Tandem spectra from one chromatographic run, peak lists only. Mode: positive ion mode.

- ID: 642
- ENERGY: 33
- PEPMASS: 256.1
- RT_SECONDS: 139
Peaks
219.3=1.8
227.5=1.0
237.2=5.3
239.0=100.0

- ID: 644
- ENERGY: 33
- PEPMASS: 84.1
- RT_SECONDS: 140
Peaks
83.8=100.0

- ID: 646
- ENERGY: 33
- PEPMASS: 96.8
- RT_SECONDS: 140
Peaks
68.9=1.5
78.9=0.2
96.8=100.0

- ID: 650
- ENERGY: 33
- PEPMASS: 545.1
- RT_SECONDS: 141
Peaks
312.1=3.7
330.2=100.0
347.5=3.8
348.1=37.5
366.1=82.1
491.9=18.3
510.1=5.6
526.6=4.3
527.5=10.6
528.1=39.8

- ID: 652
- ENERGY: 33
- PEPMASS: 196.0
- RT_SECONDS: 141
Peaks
121.0=5.5
163.2=16.4
163.9=100.0
177.1=4.4
178.1=5.0
179.0=3.3
181.2=1.5
182.0=4.1

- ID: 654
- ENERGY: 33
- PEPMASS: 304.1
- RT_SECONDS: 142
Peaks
111.0=2.1
156.0=1.6
188.1=1.4
199.2=23.9
271.0=1.1
272.2=1.1
285.3=4.2
286.4=24.0
287.0=100.0

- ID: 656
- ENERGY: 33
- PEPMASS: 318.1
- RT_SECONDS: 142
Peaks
121.0=4.5
179.1=4.6
180.1=6.7
187.1=16.8
205.0=69.1
229.1=31.7
247.1=60.2
265.2=100.0
283.1=2.7
301.0=71.1

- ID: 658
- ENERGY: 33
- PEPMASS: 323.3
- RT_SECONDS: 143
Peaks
160.1=29.1
185.0=100.0
202.0=35.0
278.1=18.1
286.8=16.1
291.2=28.2
295.1=18.4
304.3=29.0
305.2=46.3
306.2=26.9

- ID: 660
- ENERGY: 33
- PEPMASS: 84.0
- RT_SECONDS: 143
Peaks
83.0=2.7
83.9=100.0

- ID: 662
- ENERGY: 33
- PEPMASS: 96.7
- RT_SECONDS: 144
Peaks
95.9=62.3
97.0=100.0

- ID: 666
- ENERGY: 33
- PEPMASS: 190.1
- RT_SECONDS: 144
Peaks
155.1=1.5
171.0=1.2
172.9=100.0

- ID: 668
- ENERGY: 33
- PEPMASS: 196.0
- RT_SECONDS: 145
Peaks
162.9=9.4
163.9=100.0
177.2=3.8
178.1=4.3
179.0=2.2
181.8=4.9

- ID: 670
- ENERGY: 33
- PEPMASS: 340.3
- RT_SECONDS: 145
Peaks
178.2=43.9
179.2=3.2
207.1=100.0
208.1=1.4
279.2=2.1
308.1=1.0
321.3=3.7
322.3=3.3
323.2=2.0
325.1=2.6

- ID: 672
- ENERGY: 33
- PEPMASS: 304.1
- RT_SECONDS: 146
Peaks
111.1=2.2
199.1=17.5
285.8=7.2
286.9=100.0

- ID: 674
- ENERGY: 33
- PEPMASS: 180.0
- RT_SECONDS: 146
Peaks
132.0=14.5
133.0=46.2
134.2=30.0
135.1=5.0
147.0=3.4
148.0=6.1
150.9=8.0
160.9=10.8
162.1=15.8
163.0=100.0

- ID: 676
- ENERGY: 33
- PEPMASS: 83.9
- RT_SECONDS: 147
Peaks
83.0=4.0
83.8=100.0

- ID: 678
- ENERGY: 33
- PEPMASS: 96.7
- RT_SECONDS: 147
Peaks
69.0=0.6
96.9=100.0

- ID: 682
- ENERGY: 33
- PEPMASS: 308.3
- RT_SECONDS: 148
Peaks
200.2=2.7
272.3=100.0
273.4=17.4
280.9=2.5

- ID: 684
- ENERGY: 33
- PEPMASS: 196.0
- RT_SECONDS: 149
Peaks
163.0=8.8
163.9=100.0
177.1=3.6
178.1=2.7
179.1=2.3
181.6=4.7

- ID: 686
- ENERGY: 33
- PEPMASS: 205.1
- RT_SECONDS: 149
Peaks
148.9=11.9
160.1=1.8
169.0=11.3
170.0=28.3
172.1=1.7
173.1=1.9
174.0=2.3
186.1=48.9
187.1=100.0
188.1=7.7

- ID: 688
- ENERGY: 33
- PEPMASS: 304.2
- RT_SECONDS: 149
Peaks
111.0=2.0
199.1=18.2
225.0=5.6
271.2=1.2
285.2=2.9
286.3=12.0
286.9=100.0

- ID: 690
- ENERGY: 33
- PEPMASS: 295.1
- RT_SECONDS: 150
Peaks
135.9=19.9
198.1=3.2
223.8=2.1
232.9=6.4
249.2=2.6
250.7=5.1
262.1=2.6
276.0=2.0
277.3=21.6
277.9=100.0

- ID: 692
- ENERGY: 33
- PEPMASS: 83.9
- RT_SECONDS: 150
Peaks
74.0=0.1
83.8=100.0

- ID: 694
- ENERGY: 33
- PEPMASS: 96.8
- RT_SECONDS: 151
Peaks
95.9=83.4
96.9=100.0

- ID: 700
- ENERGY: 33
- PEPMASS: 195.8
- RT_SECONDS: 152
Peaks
163.8=100.0
177.1=4.8
178.0=5.2
179.0=3.2
181.7=5.4

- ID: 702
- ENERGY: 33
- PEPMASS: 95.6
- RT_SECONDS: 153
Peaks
63.0=0.2
66.9=0.2
68.0=0.1
79.0=0.1
95.8=100.0

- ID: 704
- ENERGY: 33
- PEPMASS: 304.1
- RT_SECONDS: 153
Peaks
107.0=1.1
111.0=1.8
199.0=18.2
225.2=1.7
268.5=1.3
270.9=1.2
272.0=2.2
285.3=3.4
286.8=100.0

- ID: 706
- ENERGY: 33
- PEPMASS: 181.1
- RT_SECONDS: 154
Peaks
121.9=50.1
133.0=60.4
134.0=87.7
135.1=25.1
135.9=52.2
149.0=9.5
153.1=10.2
162.0=8.6
163.1=55.9
164.0=100.0

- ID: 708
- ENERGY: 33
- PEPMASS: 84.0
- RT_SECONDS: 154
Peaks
55.0=0.1
83.8=100.0

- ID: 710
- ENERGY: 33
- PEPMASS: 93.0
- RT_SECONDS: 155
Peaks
60.9=24.9
64.0=0.8
73.8=1.1
74.9=7.9
93.0=100.0

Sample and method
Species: Nicotiana tabacum
Method: LC-MS positive ion mode, Thermo LTQ
Material: leaf
Strain: White Burley
Dataset: M-CMV infected Nicotiana tabacum
